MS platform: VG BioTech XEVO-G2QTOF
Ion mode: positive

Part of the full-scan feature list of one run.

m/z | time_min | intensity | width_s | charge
1217.405 | 0.81 | 3.7e2 | 1 | -
123.928 | 0.81 | 3.9e2 | 2 | -
1470.287 | 0.81 | 3.8e2 | 2 | -
1466.319 | 0.81 | 3.3e2 | 0 | -
1299.381 | 0.81 | 6.0e2 | 2 | -
1257.409 | 0.81 | 6.0e2 | 1 | -
1174.429 | 0.81 | 5.8e2 | 2 | -
630.696 | 0.81 | 4.2e2 | 2 | -
1428.319 | 0.81 | 3.9e2 | 1 | -
1007.016 | 0.81 | 3.4e2 | 1 | -
966.539 | 0.81 | 7.7e2 | 1 | 1
1091.463 | 0.81 | 7.2e2 | 1 | -
1382.317 | 0.81 | 3.4e2 | 0 | -
1256.404 | 0.81 | 3.1e2 | 1 | -
882.579 | 0.81 | 7.7e2 | 2 | -
1004.524 | 0.81 | 6.9e2 | 1 | -
462.755 | 0.81 | 6.3e2 | 2 | -
1426.326 | 0.81 | 4.7e2 | 1 | -
714.647 | 0.81 | 4.6e2 | 1 | -
922.557 | 0.82 | 7.4e2 | 1 | -
1175.423 | 0.82 | 4.8e2 | 1 | -
920.567 | 0.82 | 4.6e2 | 1 | -
1048.017 | 0.82 | 3.3e2 | 1 | -
1385.334 | 0.82 | 7.7e2 | 1 | -
1173.452 | 0.82 | 6.9e2 | 2 | -
1425.325 | 0.82 | 3.2e2 | 1 | -
1006.023 | 0.82 | 3.1e2 | 2 | -
921.585 | 0.82 | 3.0e2 | 1 | -
1214.409 | 0.82 | 7.2e2 | 1 | -
1341.358 | 0.82 | 6.0e2 | 1 | 1
630.687 | 0.82 | 5.2e2 | 1 | -
923.547 | 0.82 | 3.9e2 | 2 | -
1090.974 | 0.82 | 3.8e2 | 1 | 2
1382.335 | 0.82 | 3.7e2 | 1 | 1
1467.281 | 0.82 | 3.6e2 | 1 | -
1174.933 | 0.82 | 3.2e2 | 1 | 2
1172.451 | 0.82 | 3.2e2 | 1 | -
1342.861 | 0.82 | 3.1e2 | 1 | 2
1466.307 | 0.82 | 3.0e2 | 1 | -
1176.452 | 0.82 | 3.0e2 | 2 | -
1214.431 | 0.82 | 7.8e2 | 2 | -
210.881 | 0.82 | 7.8e2 | 2 | -
1173.428 | 0.82 | 7.7e2 | 1 | -
1092.467 | 0.82 | 5.4e2 | 1 | -
714.657 | 0.82 | 5.2e2 | 1 | -
1301.381 | 0.82 | 7.1e2 | 2 | 1
1007.512 | 0.82 | 6.1e2 | 2 | 1
1008.495 | 0.82 | 3.9e2 | 1 | 1
1131.951 | 0.82 | 3.5e2 | 0 | -
1467.336 | 0.82 | 3.0e2 | 1 | -
923.063 | 0.82 | 2.9e2 | 1 | 2
1257.402 | 0.83 | 7.2e2 | 1 | 1
966.553 | 0.83 | 4.9e2 | 1 | -
1470.318 | 0.83 | 4.7e2 | 2 | -
1342.391 | 0.83 | 4.3e2 | 1 | -
1047.995 | 0.83 | 3.7e2 | 1 | 1
1049.011 | 0.83 | 3.2e2 | 1 | -
798.614 | 0.83 | 5.7e2 | 2 | -
1386.343 | 0.83 | 5.1e2 | 2 | -
461.773 | 0.83 | 4.3e2 | 2 | -
1219.444 | 0.83 | 3.3e2 | 1 | -
800.576 | 0.83 | 2.9e2 | 0 | -
880.602 | 0.83 | 6.7e2 | 1 | -
1259.383 | 0.83 | 6.2e2 | 1 | -
1050.481 | 0.83 | 5.3e2 | 2 | -
920.555 | 0.83 | 4.7e2 | 1 | -
1174.461 | 0.83 | 4.2e2 | 1 | 2
1258.906 | 0.83 | 3.1e2 | 1 | -
882.564 | 0.83 | 6.3e2 | 2 | -
922.573 | 0.83 | 5.7e2 | 1 | -
1088.494 | 0.83 | 4.8e2 | 1 | -
1303.375 | 0.83 | 3.1e2 | 1 | -
1260.414 | 0.83 | 2.9e2 | 1 | -
1218.442 | 0.83 | 4.7e2 | 1 | -
802.571 | 0.83 | 4.1e2 | 1 | -
718.607 | 0.83 | 3.5e2 | 1 | -
210.888 | 0.83 | 3.2e2 | 1 | -
922.545 | 0.83 | 2.9e2 | 1 | -
265.926 | 0.84 | 6.1e2 | 1 | -
517.810 | 0.84 | 5.2e2 | 0 | -
632.664 | 0.84 | 4.7e2 | 1 | -
716.615 | 0.84 | 4.1e2 | 0 | -
501.806 | 0.84 | 3.8e2 | 1 | -
1220.384 | 0.84 | 2.9e2 | 2 | -
603.765 | 0.84 | 5.1e2 | 1 | -
517.798 | 0.84 | 4.4e2 | 1 | -
351.881 | 0.84 | 3.4e2 | 0 | -
499.809 | 0.84 | 3.0e2 | 1 | -
464.731 | 0.84 | 5.8e2 | 1 | -
585.764 | 0.84 | 4.3e2 | 1 | -
319.874 | 0.84 | 3.5e2 | 1 | -
296.804 | 0.84 | 7.0e2 | 1 | -
464.719 | 0.84 | 5.4e2 | 0 | -
333.876 | 0.84 | 5.1e2 | 1 | -
306.949 | 0.84 | 4.1e2 | 1 | -
534.705 | 0.84 | 3.9e2 | 1 | -
517.818 | 0.84 | 3.8e2 | 1 | -
198.053 | 0.84 | 6.4e2 | 2 | -
214.047 | 0.84 | 5.5e2 | 2 | -
532.704 | 0.84 | 5.2e2 | 1 | -
249.926 | 0.84 | 4.9e2 | 1 | -
390.915 | 0.84 | 4.5e2 | 0 | -
151.951 | 0.84 | 4.3e2 | 1 | -
450.739 | 0.84 | 3.8e2 | 0 | -
282.819 | 0.84 | 3.4e2 | 1 | -
532.696 | 0.84 | 3.1e2 | 1 | -
183.959 | 0.85 | 5.7e2 | 1 | -
282.815 | 0.85 | 4.5e2 | 1 | -
345.892 | 0.85 | 6.4e2 | 1 | -
224.988 | 0.85 | 4.1e2 | 1 | -
249.912 | 0.85 | 3.5e2 | 1 | -
321.844 | 0.85 | 5.3e2 | 1 | -
195.977 | 0.85 | 4.1e2 | 1 | -
223.989 | 0.85 | 3.3e2 | 0 | -
222.028 | 0.85 | 6.1e2 | 1 | -
432.920 | 0.85 | 3.5e2 | 1 | -
140.070 | 0.85 | 3.4e2 | 1 | -
383.841 | 0.85 | 6.5e2 | 1 | -
158.081 | 0.85 | 4.8e2 | 1 | -
114.894 | 0.85 | 4.5e2 | 1 | -
421.792 | 0.85 | 3.6e2 | 0 | -
220.029 | 0.86 | 7.0e2 | 1 | -
386.723 | 0.86 | 5.7e2 | 1 | -
106.050 | 0.86 | 5.2e2 | 1 | -
125.059 | 0.86 | 4.7e2 | 1 | -
472.879 | 0.86 | 4.0e2 | 1 | -
335.858 | 0.86 | 2.9e2 | 1 | -
88.039 | 0.86 | 4.7e2 | 1 | -
397.858 | 0.86 | 3.4e2 | 1 | -
305.148 | 0.86 | 3.4e2 | 1 | -
116.034 | 0.86 | 7.8e2 | 2 | -
74.024 | 0.86 | 4.2e2 | 1 | -
176.882 | 0.86 | 3.7e2 | 1 | -
472.872 | 0.86 | 3.4e2 | 1 | -
373.030 | 0.86 | 3.0e2 | 2 | -
279.045 | 0.86 | 3.0e2 | 1 | -
312.809 | 0.86 | 2.9e2 | 1 | -
181.071 | 0.86 | 6.6e2 | 2 | -
383.083 | 0.86 | 5.4e2 | 1 | -
310.807 | 0.86 | 4.0e2 | 1 | -
310.812 | 0.87 | 5.7e2 | 1 | -
163.058 | 0.87 | 5.9e2 | 1 | -
161.100 | 0.87 | 5.6e2 | 2 | -
159.078 | 0.87 | 4.4e2 | 0 | -
399.140 | 0.87 | 3.3e2 | 2 | -
357.030 | 0.88 | 4.4e2 | 1 | -
98.060 | 0.88 | 3.9e2 | 2 | -
490.186 | 0.88 | 3.7e2 | 1 | -
134.081 | 0.88 | 6.0e2 | 2 | -
81.034 | 0.88 | 4.3e2 | 2 | -
335.079 | 0.88 | 3.1e2 | 2 | -
159.075 | 0.88 | 6.3e2 | 1 | -
120.061 | 0.88 | 3.3e2 | 1 | -
150.068 | 0.89 | 3.3e2 | 1 | -
143.081 | 0.89 | 3.6e2 | 1 | -
146.052 | 0.89 | 3.1e2 | 2 | -
157.049 | 0.89 | 3.2e2 | 1 | -
253.070 | 0.89 | 3.9e2 | 2 | -
131.033 | 0.89 | 3.7e2 | 3 | -
291.002 | 0.89 | 3.4e2 | 1 | -
134.082 | 0.90 | 4.3e2 | 1 | -
285.014 | 0.90 | 3.4e2 | 1 | -
306.001 | 0.90 | 3.2e2 | 1 | -
225.017 | 0.90 | 5.1e2 | 1 | -
270.966 | 0.90 | 3.8e2 | 1 | -
415.054 | 0.90 | 3.8e2 | 2 | -
451.027 | 0.90 | 3.6e2 | 2 | -
233.983 | 0.90 | 5.2e2 | 1 | -
223.060 | 0.90 | 4.4e2 | 1 | -
144.102 | 0.90 | 3.3e2 | 1 | -
455.115 | 0.91 | 7.7e2 | 2 | -
295.014 | 0.91 | 3.0e2 | 1 | -
369.906 | 0.91 | 4.6e2 | 2 | -
215.973 | 0.91 | 3.8e2 | 1 | -
332.961 | 0.91 | 5.1e2 | 1 | -
325.012 | 0.91 | 4.7e2 | 2 | 1
233.978 | 0.91 | 6.6e2 | 2 | -
270.973 | 0.91 | 3.2e2 | 1 | -
513.023 | 0.92 | 7.5e2 | 1 | -
174.888 | 0.92 | 3.8e2 | 1 | -
331.961 | 0.92 | 4.8e2 | 1 | -
313.942 | 0.92 | 3.8e2 | 1 | -
158.965 | 0.92 | 3.2e2 | 1 | -
173.021 | 0.92 | 5.9e2 | 1 | -
202.952 | 0.92 | 4.1e2 | 1 | -
157.011 | 0.92 | 3.5e2 | 1 | -
158.960 | 0.92 | 3.4e2 | 1 | -
166.087 | 0.93 | 5.7e2 | 2 | -
225.013 | 0.93 | 7.0e2 | 1 | -
429.933 | 0.93 | 3.9e2 | 1 | -
517.001 | 0.93 | 3.2e2 | 1 | -
176.091 | 0.93 | 3.0e2 | 3 | -
433.018 | 0.93 | 2.9e2 | 1 | -
455.119 | 0.93 | 2.9e2 | 1 | -
384.075 | 0.93 | 3.3e2 | 1 | -
652.241 | 0.93 | 4.2e2 | 0 | -
143.035 | 0.94 | 4.9e2 | 1 | -
166.085 | 0.94 | 4.6e2 | 3 | -
95.049 | 0.94 | 3.8e2 | 1 | -
173.023 | 0.94 | 3.1e2 | 1 | -
